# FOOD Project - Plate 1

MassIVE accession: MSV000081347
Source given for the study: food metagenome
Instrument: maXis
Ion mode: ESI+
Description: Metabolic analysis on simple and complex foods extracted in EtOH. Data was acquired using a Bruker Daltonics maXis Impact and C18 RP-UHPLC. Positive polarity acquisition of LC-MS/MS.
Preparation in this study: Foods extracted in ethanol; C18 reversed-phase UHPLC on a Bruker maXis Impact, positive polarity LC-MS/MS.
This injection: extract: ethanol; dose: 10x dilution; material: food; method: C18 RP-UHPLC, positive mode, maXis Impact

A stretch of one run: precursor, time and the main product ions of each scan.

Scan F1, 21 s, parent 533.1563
1. (85.0293 9%)
2. (127.0398 20%)
3. (145.0495 21%)
4. (155.0291 7%)
5. (182.0327 13%)
6. (191.0398 72%)
7. (200.0449 100%)
8. (209.0494 34%)
9. (219.0177 17%)
10. (249.0299 5%)
11. (261.0286 17%)
12. (272.0648 34%)
13. (279.0391 32%)
14. (281.0710 96%)
15. (282.0719 7%)
16. (291.0399 11%)
17. (309.0461 6%)
18. (321.0461 12%)
19. (351.0615 5%)
20. (362.0983 30%)
21. (399.0813 14%)
22. (441.0907 14%)

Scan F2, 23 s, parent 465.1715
1. (123.0549 100%)
2. (124.0567 11%)
3. (145.0500 6%)
4. (189.0159 5%)
5. (200.0498 14%)
6. (219.0174 6%)
7. (266.9910 5%)
8. (281.0695 9%)

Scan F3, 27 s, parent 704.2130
1. (97.0297 2%)
2. (127.0399 11%)
3. (145.0493 14%)
4. (163.0605 15%)
5. (164.0655 2%)
6. (180.0841 3%)
7. (185.0418 5%)
8. (191.0380 2%)
9. (200.0463 4%)
10. (203.0523 8%)
11. (272.0643 6%)
12. (281.0715 19%)
13. (325.1151 3%)
14. (360.1499 2%)
15. (362.0994 19%)
16. (363.1046 3%)
17. (365.1054 100%)
18. (366.1116 9%)
19. (441.0924 2%)

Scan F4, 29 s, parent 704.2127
1. (85.0279 2%)
2. (127.0393 9%)
3. (145.0483 13%)
4. (163.0611 13%)
5. (185.0415 8%)
6. (191.0396 4%)
7. (200.0445 5%)
8. (203.0497 7%)
9. (209.0501 3%)
10. (272.0655 3%)
11. (281.0709 17%)
12. (325.1142 7%)
13. (360.1498 3%)
14. (362.1016 20%)
15. (365.1049 100%)
16. (366.1054 11%)
17. (381.0711 2%)

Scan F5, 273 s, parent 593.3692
1. (113.0594 4%)
2. (121.1018 4%)
3. (133.0988 4%)
4. (147.1122 3%)
5. (157.1026 5%)
6. (159.1176 5%)
7. (171.1179 4%)
8. (253.1955 27%)
9. (254.2020 8%)
10. (271.2046 100%)
11. (272.2105 21%)
12. (326.1339 3%)
13. (355.2617 15%)
14. (356.2702 4%)
15. (395.2928 9%)
16. (396.2956 3%)
17. (413.2509 4%)
18. (413.3051 49%)
19. (414.3091 13%)
20. (415.3101 4%)
21. (431.3170 31%)
22. (432.3172 7%)

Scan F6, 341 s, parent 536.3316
1. (86.0950 5%)
2. (104.1086 33%)
3. (125.0000 6%)
4. (184.0724 100%)
5. (185.0735 4%)
6. (258.1073 4%)
7. (520.3391 8%)
8. (534.3223 18%)
9. (536.3360 11%)

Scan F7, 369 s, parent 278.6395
1. (81.0676 8%)
2. (86.0949 20%)
3. (104.1079 49%)
4. (112.9929 11%)
5. (124.9975 28%)
6. (131.0021 20%)
7. (136.9320 23%)
8. (149.0109 16%)
9. (154.9419 12%)
10. (162.9485 17%)
11. (163.0134 8%)
12. (172.9520 23%)
13. (180.9566 19%)
14. (184.0733 100%)
15. (185.0775 13%)
16. (190.9596 9%)
17. (198.9689 21%)
18. (199.9766 10%)
19. (210.9650 10%)
20. (216.9777 42%)
21. (217.9844 10%)
22. (228.9760 17%)

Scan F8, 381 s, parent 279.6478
1. (86.0983 22%)
2. (104.1084 27%)
3. (112.9896 6%)
4. (125.0001 70%)
5. (130.0274 6%)
6. (131.0028 10%)
7. (136.9305 18%)
8. (139.0312 8%)
9. (147.0442 6%)
10. (149.0115 8%)
11. (154.9429 10%)
12. (162.9443 11%)
13. (166.0641 10%)
14. (172.9511 14%)
15. (180.9576 11%)
16. (181.0250 12%)
17. (184.0731 100%)
18. (185.0784 6%)
19. (190.9626 12%)
20. (198.9688 13%)
21. (216.9787 29%)
22. (240.1002 33%)

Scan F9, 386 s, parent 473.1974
1. (81.0714 7%)
2. (93.0722 4%)
3. (95.0870 9%)
4. (98.9853 5%)
5. (121.1012 4%)
6. (123.1151 7%)
7. (135.1171 5%)
8. (137.1309 9%)
9. (154.9407 6%)
10. (155.0100 3%)
11. (172.9535 6%)
12. (190.9633 4%)
13. (210.9698 4%)
14. (216.0606 3%)
15. (228.9770 8%)
16. (245.2251 3%)
17. (246.9845 3%)
18. (263.2394 4%)
19. (306.2795 20%)
20. (337.2747 100%)
21. (473.1964 20%)

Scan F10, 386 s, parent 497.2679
1. (120.9666 5%)
2. (184.0721 11%)
3. (195.0032 13%)
4. (337.2734 34%)
5. (338.2755 9%)
6. (439.2220 11%)
7. (457.2323 100%)
8. (458.2375 22%)
9. (473.1968 46%)
10. (474.1978 18%)
11. (475.1984 5%)

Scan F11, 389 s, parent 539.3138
1. (86.0973 6%)
2. (104.1071 54%)
3. (105.1115 4%)
4. (146.9817 16%)
5. (184.0743 6%)
6. (212.0521 2%)
7. (240.1003 3%)
8. (337.2082 4%)
9. (337.2734 16%)
10. (338.2760 3%)
11. (439.2229 3%)
12. (473.1992 6%)
13. (474.1961 2%)
14. (483.2481 100%)
15. (484.2534 21%)
16. (502.3316 7%)
17. (503.3305 3%)
18. (509.7765 3%)
19. (510.2781 2%)
20. (539.3123 4%)

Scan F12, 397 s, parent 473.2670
1. (120.9662 7%)
2. (145.9986 4%)
3. (154.9417 4%)
4. (176.9928 3%)
5. (195.0024 11%)
6. (228.9774 5%)
7. (246.9895 4%)
8. (308.9467 7%)
9. (313.2731 48%)
10. (314.2799 8%)
11. (326.9582 5%)
12. (353.2639 6%)
13. (354.2665 2%)
14. (364.9708 5%)
15. (415.2238 15%)
16. (433.1556 3%)
17. (433.2323 100%)
18. (434.2352 15%)
19. (449.1975 7%)
20. (450.1926 2%)
21. (467.2102 4%)
22. (468.2105 4%)

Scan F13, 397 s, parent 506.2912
1. (95.0855 13%)
2. (98.9843 7%)
3. (104.1084 7%)
4. (109.1017 4%)
5. (121.1022 6%)
6. (123.1201 4%)
7. (135.1178 3%)
8. (137.1309 3%)
9. (147.1163 4%)
10. (155.0093 19%)
11. (161.1331 3%)
12. (173.0210 7%)
13. (177.1680 4%)
14. (184.0728 16%)
15. (263.2377 9%)
16. (313.2716 3%)
17. (337.2723 100%)
18. (338.2760 16%)
19. (449.1995 10%)
20. (467.2020 5%)

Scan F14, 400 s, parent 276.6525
1. (86.0956 10%)
2. (104.1066 50%)
3. (112.9908 24%)
4. (124.9995 22%)
5. (131.0021 19%)
6. (136.9328 19%)
7. (139.0314 15%)
8. (149.0107 19%)
9. (154.9422 20%)
10. (162.9480 10%)
11. (163.0145 7%)
12. (172.9543 20%)
13. (180.9578 8%)
14. (184.0728 100%)
15. (185.0807 7%)
16. (190.9643 15%)
17. (198.9670 24%)
18. (214.9402 7%)
19. (216.9764 36%)
20. (228.9798 24%)
21. (256.0014 10%)
22. (274.2718 13%)

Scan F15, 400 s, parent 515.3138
1. (86.0972 10%)
2. (104.1072 65%)
3. (105.1106 3%)
4. (146.9823 17%)
5. (184.0733 11%)
6. (198.9684 2%)
7. (216.9772 3%)
8. (240.0990 4%)
9. (313.2737 26%)
10. (314.2778 4%)
11. (415.2218 3%)
12. (449.1965 2%)
13. (459.2479 100%)
14. (460.2510 14%)
15. (467.2086 2%)
16. (478.2606 3%)
17. (478.3295 11%)
18. (479.3355 4%)
19. (485.7780 4%)
20. (486.2802 2%)
21. (515.3135 6%)

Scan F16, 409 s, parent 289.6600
1. (86.0979 16%)
2. (95.0846 11%)
3. (104.1065 55%)
4. (112.9915 22%)
5. (125.0002 23%)
6. (131.0020 39%)
7. (149.0123 18%)
8. (167.0444 12%)
9. (172.9516 13%)
10. (184.0722 100%)
11. (185.0755 11%)
12. (196.9308 12%)
13. (198.9675 15%)
14. (210.9660 12%)
15. (214.9388 45%)
16. (216.9767 18%)
17. (228.9769 18%)
18. (237.9880 19%)
19. (240.1015 12%)
20. (256.0013 34%)
21. (270.9578 10%)
22. (274.0139 12%)

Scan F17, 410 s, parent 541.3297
1. (86.0972 8%)
2. (104.1072 50%)
3. (105.1096 2%)
4. (146.9814 18%)
5. (184.0728 7%)
6. (198.9668 2%)
7. (212.0525 3%)
8. (240.0969 4%)
9. (339.2186 3%)
10. (339.2898 21%)
11. (340.2914 5%)
12. (475.2149 4%)
13. (485.2640 100%)
14. (486.2670 17%)
15. (501.2316 2%)
16. (504.2835 4%)
17. (504.3463 9%)
18. (505.3470 2%)
19. (511.7889 5%)
20. (522.3541 2%)
21. (539.3203 14%)
22. (541.3242 6%)

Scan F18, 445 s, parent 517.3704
1. (104.1065 7%)
2. (184.0718 13%)
3. (517.3702 100%)

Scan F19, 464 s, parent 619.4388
1. (125.9913 3%)
2. (269.9333 3%)
3. (287.9470 3%)
4. (289.9437 6%)
5. (329.9576 4%)
6. (331.9559 6%)
7. (333.9487 3%)
8. (351.9583 7%)
9. (353.9536 4%)
10. (393.9707 15%)
11. (395.9657 3%)
12. (413.9758 11%)
13. (415.9729 10%)
14. (455.9874 14%)
15. (457.9860 7%)
16. (475.9940 19%)
17. (477.9882 30%)
18. (478.9932 4%)
19. (540.0052 82%)
20. (541.0068 6%)
21. (558.0155 26%)
22. (619.4402 100%)

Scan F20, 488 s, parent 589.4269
1. (411.3631 27%)
2. (412.3672 8%)
3. (519.2573 7%)
4. (589.4279 100%)

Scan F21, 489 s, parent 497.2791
1. (89.0591 8%)
2. (133.0861 19%)
3. (184.0748 8%)
4. (283.1744 10%)
5. (441.2148 22%)
6. (442.2167 8%)
7. (497.2798 100%)

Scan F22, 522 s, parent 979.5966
1. (262.2177 2%)
2. (306.2779 11%)
3. (308.2965 6%)
4. (335.2546 2%)
5. (337.2717 3%)
6. (575.5042 6%)
7. (576.5157 3%)
8. (577.5299 2%)
9. (616.4980 3%)
10. (683.3572 4%)
11. (699.3683 3%)
12. (979.6006 100%)

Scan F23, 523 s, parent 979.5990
1. (261.2149 2%)
2. (282.2830 2%)
3. (306.2770 4%)
4. (307.2834 1%)
5. (308.2942 3%)
6. (337.2746 3%)
7. (338.2762 2%)
8. (575.5071 3%)
9. (576.5085 2%)
10. (577.5178 1%)
11. (615.4985 2%)
12. (616.5019 2%)
13. (683.3633 2%)
14. (979.5983 100%)

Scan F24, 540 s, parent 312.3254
1. (88.0765 14%)
2. (312.3256 100%)

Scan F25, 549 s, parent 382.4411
1. (382.4411 100%)

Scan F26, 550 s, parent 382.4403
1. (186.2229 3%)
2. (382.4415 100%)

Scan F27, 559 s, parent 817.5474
1. (184.0723 38%)
2. (537.2972 6%)
3. (639.4960 10%)
4. (763.4805 4%)
5. (817.5468 100%)

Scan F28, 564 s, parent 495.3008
1. (184.0720 2%)
2. (184.8907 2%)
3. (363.1947 1%)
4. (495.2999 100%)

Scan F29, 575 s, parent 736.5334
1. (184.0749 3%)
2. (304.2627 3%)
3. (736.5355 100%)

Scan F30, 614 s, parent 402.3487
1. (108.0565 4%)
2. (109.0644 3%)
3. (121.0642 4%)
4. (136.0516 30%)
5. (137.0599 100%)
6. (138.0673 41%)
7. (139.0716 3%)
8. (149.0602 4%)
9. (149.0954 6%)
10. (150.0674 14%)
11. (151.0741 3%)
12. (163.0761 7%)
13. (177.0906 78%)
14. (178.0938 10%)
15. (191.1055 4%)
16. (192.1166 2%)
17. (402.3492 39%)
